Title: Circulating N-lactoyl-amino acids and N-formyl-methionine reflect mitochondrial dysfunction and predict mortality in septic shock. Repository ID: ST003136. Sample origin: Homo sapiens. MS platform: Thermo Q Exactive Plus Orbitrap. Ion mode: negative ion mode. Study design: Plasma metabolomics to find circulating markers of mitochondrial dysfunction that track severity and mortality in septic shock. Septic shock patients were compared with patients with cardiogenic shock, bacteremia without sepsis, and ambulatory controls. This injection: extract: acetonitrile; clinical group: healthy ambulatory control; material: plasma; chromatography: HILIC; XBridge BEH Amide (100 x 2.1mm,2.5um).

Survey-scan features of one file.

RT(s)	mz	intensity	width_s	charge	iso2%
99	178.051	5.3e4	12	-	-
100	626.346	5.3e5	6	1	-
100	652.420	2.4e5	6	1	-
100	334.049	2.4e5	6	-	-
100	584.357	2.1e5	6	-	-
100	628.362	2.1e5	6	1	-
100	177.040	1.8e5	12	-	-
100	483.296	1.1e5	6	-	-
100	161.024	1.0e5	15	-	-
100	336.046	9.0e4	5	-	-
100	152.072	8.5e4	6	-	-
100	609.331	8.5e4	5	-	-
100	122.025	8.0e4	20	-	-
100	128.072	7.4e4	17	-	-
100	448.235	5.8e4	13	-	-
100	328.232	5.1e4	5	-	-
100	247.083	5.1e4	7	-	-
100	869.675	4.6e4	18	-	-
100	117.056	3.2e4	7	-	-
101	585.331	4.6e5	6	1	-
101	585.353	2.4e5	5	1	57
101	583.338	2.1e5	7	1	-
101	113.036	1.8e5	14	-	-
101	508.340	1.7e5	6	-	-
101	650.404	1.6e5	6	-	-
101	426.109	1.2e5	8	-	-
101	487.328	1.1e5	7	-	-
101	672.389	9.4e4	7	-	-
101	462.299	7.4e4	5	-	-
101	397.223	6.6e4	5	-	-
101	449.291	6.2e4	6	-	-
103	568.362	5.8e5	6	1	-
103	504.309	3.3e5	6	1	-
103	449.255	2.8e5	5	1	-
103	600.331	2.7e5	5	1	-
103	648.389	2.3e5	7	1	-
103	526.294	2.3e5	6	1	-
103	436.283	2.1e5	5	-	-
103	481.281	1.8e5	7	1	-
103	564.331	1.7e5	5	-	-
103	506.325	1.4e5	7	-	-
103	409.236	1.3e5	6	-	-
103	528.310	1.3e5	5	-	-
103	605.322	1.3e5	5	-	-
103	566.385	1.0e5	5	-	-
103	566.346	9.9e4	6	-	-
103	78.959	8.3e4	7	-	-
103	551.348	6.5e4	5	-	-
103	211.098	6.2e4	12	-	-
103	435.252	5.3e4	5	-	-
103	300.200	4.9e4	5	-	-
103	416.022	3.4e4	53	-	-
104	556.326	5.9e5	7	-	-
104	624.388	5.8e5	8	1	9
104	540.331	5.3e5	8	1	-
104	581.321	4.0e5	8	1	-
104	576.331	2.3e5	6	1	-
104	502.296	1.8e5	6	1	-
104	530.302	1.2e5	7	-	-
104	328.162	8.5e4	5	-	-
104	512.250	6.8e4	5	-	-
104	138.589	6.4e4	5	-	-
104	182.997	6.0e4	13	-	-
104	197.155	3.7e4	5	-	-
105	552.331	5.9e5	7	1	-
105	540.366	1.8e5	6	1	-
105	512.269	1.4e5	7	1	-
105	535.315	1.0e5	6	-	-
105	287.612	8.7e4	7	-	-
105	256.628	8.4e4	5	-	-
105	225.008	6.5e4	12	-	-
105	179.049	4.7e4	8	-	-
105	110.958	3.7e4	8	-	-
106	498.263	1.0e5	5	-	-
106	166.015	4.4e4	20	-	-
106	233.155	3.8e4	49	-	-
106	116.934	3.2e4	11	-	-
106	185.155	3.2e4	45	-	-
107	452.278	7.2e5	6	1	6
107	161.914	1.1e5	7	-	-
107	191.056	9.7e4	11	-	-
107	214.033	8.4e4	8	-	-
107	162.940	6.2e4	7	-	-
107	129.035	5.2e4	12	-	-
107	189.056	4.9e4	7	-	-
107	152.035	3.9e4	18	-	-
107	819.552	3.8e4	12	-	-
107	227.023	3.8e4	6	-	-
107	241.003	3.2e4	9	-	-
109	526.315	2.9e5	7	1	-
109	885.550	1.5e5	7	-	-
109	180.055	1.3e5	12	-	-
109	474.263	9.3e4	7	1	-
109	169.018	8.9e4	14	-	-
109	386.242	3.9e4	5	-	-
109	871.690	3.6e4	26	-	-
109	209.046	3.5e4	8	-	-
110	130.066	5.1e5	12	1	-
110	129.031	4.2e5	10	-	-
110	498.289	2.2e5	10	-	-
